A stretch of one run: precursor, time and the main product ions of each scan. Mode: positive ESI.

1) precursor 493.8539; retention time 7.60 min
89.0599[1.00] 133.0845[0.99] 485.3450[0.58] 313.3154[0.44] 485.8372[0.33] 90.0616[0.32] 117.0903[0.28] 481.2650[0.23] 493.8592[0.23] 421.2553[0.23] 373.2208[0.23] 177.1132[0.22] 134.0905[0.22] 413.2970[0.21] 479.2389[0.19] 221.1460[0.19] 155.1113[0.17] 298.1690[0.17]

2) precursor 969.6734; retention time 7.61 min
969.6698[1.00] 966.7045[0.05] 177.1064[0.03] 965.7039[0.03] 495.3572[0.02] 266.1687[0.02] 221.1220[0.02] 135.0994[0.02] 892.8629[0.02] 327.1239[0.02] 133.0821[0.02] 583.3282[0.02] 99.0810[0.02] 247.1868[0.02] 357.2283[0.02] 301.1682[0.01] 134.0894[0.01] 459.2045[0.01]

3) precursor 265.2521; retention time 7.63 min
265.2492[1.00] 247.2465[0.38] 95.0878[0.24] 111.1170[0.21] 181.1570[0.18] 205.0591[0.15] 163.1509[0.13] 209.1128[0.03]

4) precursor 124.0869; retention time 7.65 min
124.0872[1.00] 124.0340[0.33] 124.0161[0.11]

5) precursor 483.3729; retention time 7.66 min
483.3750[1.00] 481.3615[0.29] 189.1085[0.10] 225.1441[0.08] 251.0871[0.08] 381.3287[0.07] 221.1430[0.07] 449.3610[0.07] 269.2362[0.07] 292.9180[0.07] 448.3752[0.07] 177.0898[0.05] 423.2784[0.05] 229.2532[0.03] 436.3795[0.02]

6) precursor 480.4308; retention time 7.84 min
463.3959[1.00] 133.0850[0.46] 480.4273[0.27] 464.4024[0.21] 141.1699[0.19] 307.2459[0.16] 233.1813[0.15] 275.1542[0.15] 236.1777[0.13] 465.3960[0.13] 337.2425[0.12] 313.3172[0.11] 177.1074[0.11] 421.3379[0.10] 230.9888[0.07] 400.3373[0.06] 465.3423[0.05]

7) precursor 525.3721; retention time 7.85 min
525.3755[1.00] 507.4207[0.16] 175.1479[0.07] 508.4294[0.06] 523.3689[0.06] 99.0421[0.06] 97.1031[0.05] 95.0865[0.05] 269.1458[0.05] 221.1313[0.04] 89.0615[0.04] 283.1720[0.04] 509.4475[0.04] 331.1451[0.04] 509.3792[0.04] 309.2862[0.03] 397.1896[0.03] 203.1707[0.03]

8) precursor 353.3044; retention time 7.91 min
331.3040[1.00] 353.3023[0.41] 313.2921[0.20] 349.3111[0.19] 147.0842[0.16] 139.1497[0.12] 117.0716[0.11] 332.3085[0.08] 251.2806[0.07] 183.1611[0.07] 103.0564[0.06] 99.0250[0.06] 127.1490[0.06] 129.0713[0.06] 127.0561[0.06] 159.1226[0.06] 292.1297[0.05] 167.1745[0.05]

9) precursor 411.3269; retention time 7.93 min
193.1613[1.00] 411.3301[0.12] 194.1593[0.12] 109.1051[0.08] 111.0811[0.04] 147.1220[0.04] 121.0978[0.04] 123.0475[0.03] 123.1152[0.03] 375.1761[0.03] 311.1465[0.03] 153.0886[0.03] 235.0917[0.03] 393.3436[0.03] 253.1100[0.03] 241.1949[0.02] 280.2303[0.02] 293.1071[0.02]

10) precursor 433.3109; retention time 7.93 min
433.3088[1.00] 215.1363[0.33] 191.1090[0.10] 368.3349[0.10] 409.2769[0.09] 109.1029[0.09] 350.3338[0.09] 417.9215[0.07] 431.2749[0.06] 386.7667[0.06] 242.1166[0.05] 420.4027[0.03] 233.1488[0.02]

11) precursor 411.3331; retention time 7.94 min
193.1571[1.00] 194.1559[0.16] 111.0781[0.08] 112.0846[0.06] 409.1808[0.06] 135.1103[0.06] 309.2719[0.06] 195.0123[0.05] 123.1150[0.05] 226.1759[0.05] 235.1291[0.04] 287.7970[0.03] 277.0936[0.02]

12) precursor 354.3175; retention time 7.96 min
331.3010[1.00] 354.3187[0.96] 332.3091[0.28] 313.2880[0.27] 131.0843[0.13] 77.0038[0.11] 170.0972[0.08] 207.2131[0.07] 177.1209[0.06] 349.3121[0.06] 161.1015[0.05] 333.2977[0.05] 117.0756[0.05] 127.0931[0.04] 133.0848[0.04] 314.2932[0.04] 132.0963[0.04] 337.2980[0.04]

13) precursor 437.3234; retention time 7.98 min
437.3233[1.00] 165.1276[0.06] 435.3644[0.06] 181.1115[0.05] 269.1837[0.04] 123.0776[0.04] 191.0723[0.04] 335.1204[0.04] 135.1150[0.04] 435.3260[0.03] 143.0666[0.03] 340.2725[0.03] 234.1298[0.02]

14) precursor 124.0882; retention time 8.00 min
124.0865[1.00] 107.0586[0.03]

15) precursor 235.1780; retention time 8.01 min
235.1793[1.00] 86.0952[0.11]

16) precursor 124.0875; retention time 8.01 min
124.0869[1.00] 124.0376[0.11]

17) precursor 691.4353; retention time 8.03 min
691.4376[1.00] 209.0764[0.20] 435.1887[0.11] 163.1507[0.06] 437.2140[0.06] 309.2760[0.06] 689.4761[0.06] 503.3387[0.05] 505.3459[0.05] 502.3492[0.05] 211.0892[0.04] 227.1222[0.04] 484.3734[0.04] 133.0842[0.04] 152.0882[0.04] 335.1493[0.03] 125.0938[0.03] 413.2209[0.03]

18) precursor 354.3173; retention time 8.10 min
354.3175[1.00] 331.3001[0.73] 313.2955[0.23] 147.0878[0.13] 333.3046[0.13] 349.3202[0.09] 332.2993[0.08] 117.0749[0.08] 78.9870[0.06] 95.0157[0.06] 131.0867[0.05] 168.1805[0.05] 107.0497[0.05] 227.1561[0.04] 339.0811[0.04] 314.2813[0.04] 257.2302[0.04] 243.2102[0.04]

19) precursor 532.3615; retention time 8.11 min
532.3585[1.00] 117.0914[0.34] 177.1112[0.28] 175.1328[0.22] 221.1381[0.20] 133.0867[0.18] 89.0596[0.16] 115.1104[0.15] 233.1761[0.11] 521.8658[0.10] 291.2224[0.10] 395.2332[0.10] 166.0900[0.09] 232.1272[0.09] 525.2830[0.07] 173.1527[0.07] 511.3907[0.07] 529.8844[0.07]

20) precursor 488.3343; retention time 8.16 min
221.1387[1.00] 133.0871[0.78] 124.0807[0.74] 309.1802[0.67] 177.1128[0.66] 111.1157[0.55] 131.0753[0.55] 463.2504[0.54] 481.2615[0.53] 283.1707[0.47] 421.2349[0.45] 375.2063[0.43] 333.1911[0.42] 239.1479[0.40] 90.0661[0.39] 85.0985[0.38] 233.1237[0.38] 485.2436[0.37]

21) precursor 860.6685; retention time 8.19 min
860.6685[1.00] 133.0847[0.21] 177.1120[0.16] 135.0983[0.15] 467.3860[0.11] 101.0610[0.11] 416.2687[0.09] 437.2309[0.09] 291.2171[0.08] 111.0829[0.08] 359.2003[0.08] 233.1721[0.07] 393.2122[0.07] 171.1069[0.07] 843.6304[0.07] 253.3005[0.07] 489.3509[0.06] 490.3473[0.06]

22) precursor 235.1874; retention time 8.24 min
86.0942[1.00] 170.0998[0.16] 191.0228[0.09]

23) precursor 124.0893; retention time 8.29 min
124.0859[1.00] 124.0364[0.16] 123.0777[0.04]

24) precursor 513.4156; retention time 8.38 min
513.4123[1.00] 167.1009[0.09] 103.0748[0.07] 209.1183[0.07] 181.0898[0.07] 493.3902[0.06] 124.0866[0.05] 193.1162[0.05] 101.0712[0.05] 511.3994[0.05] 153.1171[0.04] 329.2220[0.04] 212.1400[0.04] 493.4296[0.04] 511.2257[0.03] 511.3224[0.03] 382.3373[0.03] 286.8232[0.03]

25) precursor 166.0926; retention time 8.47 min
124.0847[1.00] 122.0673[0.31] 125.0882[0.25] 148.0876[0.20]

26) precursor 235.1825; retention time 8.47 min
235.1812[1.00] 86.0958[0.18] 99.0482[0.03] 180.1077[0.03] 125.0311[0.03] 87.0952[0.03] 176.0797[0.02]

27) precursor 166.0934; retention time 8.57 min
124.0852[1.00] 139.1060[0.11] 120.0797[0.09] 138.0891[0.09]

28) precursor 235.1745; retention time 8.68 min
86.0955[1.00] 109.4191[0.11]

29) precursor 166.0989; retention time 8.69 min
166.0962[1.00] 124.0851[0.15] 125.0757[0.06] 149.0909[0.02] 83.0584[0.02]

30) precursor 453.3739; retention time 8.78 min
393.3499[1.00] 394.3485[0.88] 243.2114[0.60] 123.1131[0.59] 189.1680[0.46] 177.1608[0.40] 179.1795[0.40] 181.0767[0.36] 245.2202[0.35] 259.1620[0.35] 201.1663[0.34] 216.9490[0.34] 244.2187[0.33] 115.0717[0.32] 257.1645[0.32] 93.0670[0.31] 261.1777[0.31] 435.3661[0.30]

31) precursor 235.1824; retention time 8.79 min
235.1799[1.00] 86.0945[0.13]

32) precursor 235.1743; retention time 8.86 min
86.0956[1.00] 233.1758[0.11]

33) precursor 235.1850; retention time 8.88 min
86.0959[1.00] 87.1001[0.19] 106.0631[0.15] 101.0723[0.14] 175.0884[0.13] 194.0548[0.06] 177.0778[0.05]

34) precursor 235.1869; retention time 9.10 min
86.0946[1.00] 168.0367[0.13] 87.0966[0.13] 152.0762[0.09]

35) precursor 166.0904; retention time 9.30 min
124.0872[1.00] 125.0877[0.34] 107.0471[0.14] 120.9681[0.09] 83.0554[0.04] 127.0747[0.03]

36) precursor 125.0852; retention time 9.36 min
125.0868[1.00] 108.0436[0.10] 96.0879[0.10] 83.0585[0.10] 107.0611[0.05]

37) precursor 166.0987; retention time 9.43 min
166.0968[1.00] 124.0871[0.36] 150.0668[0.04]

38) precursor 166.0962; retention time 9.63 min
166.0967[1.00] 124.0876[0.09] 125.0713[0.06] 83.0614[0.05] 148.0836[0.04] 125.0915[0.04] 149.0827[0.03]

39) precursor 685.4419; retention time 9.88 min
685.4325[1.00] 429.2502[0.01] 683.4359[0.01] 497.2856[0.01] 269.1775[0.01] 115.0771[0.01] 215.0885[0.01] 241.1059[0.01] 281.0000[0.01] 615.5950[0.01] 152.0095[0.01] 143.1033[0.01] 417.1090[0.01] 460.9703[0.01] 556.5469[0.01] 679.4500[0.01] 124.0812[0.01] 132.9624[0.01]

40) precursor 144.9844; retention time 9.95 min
144.9814[1.00] 121.9663[0.49] 131.9606[0.17] 85.0386[0.08]

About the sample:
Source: Homo sapiens
Instrument: maXis
Preparation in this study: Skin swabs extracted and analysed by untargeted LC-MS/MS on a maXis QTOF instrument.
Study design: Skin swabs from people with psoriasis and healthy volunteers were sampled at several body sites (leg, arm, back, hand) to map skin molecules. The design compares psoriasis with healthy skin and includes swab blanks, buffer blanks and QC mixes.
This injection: material: skin swab; clinical group: healthy
Dataset: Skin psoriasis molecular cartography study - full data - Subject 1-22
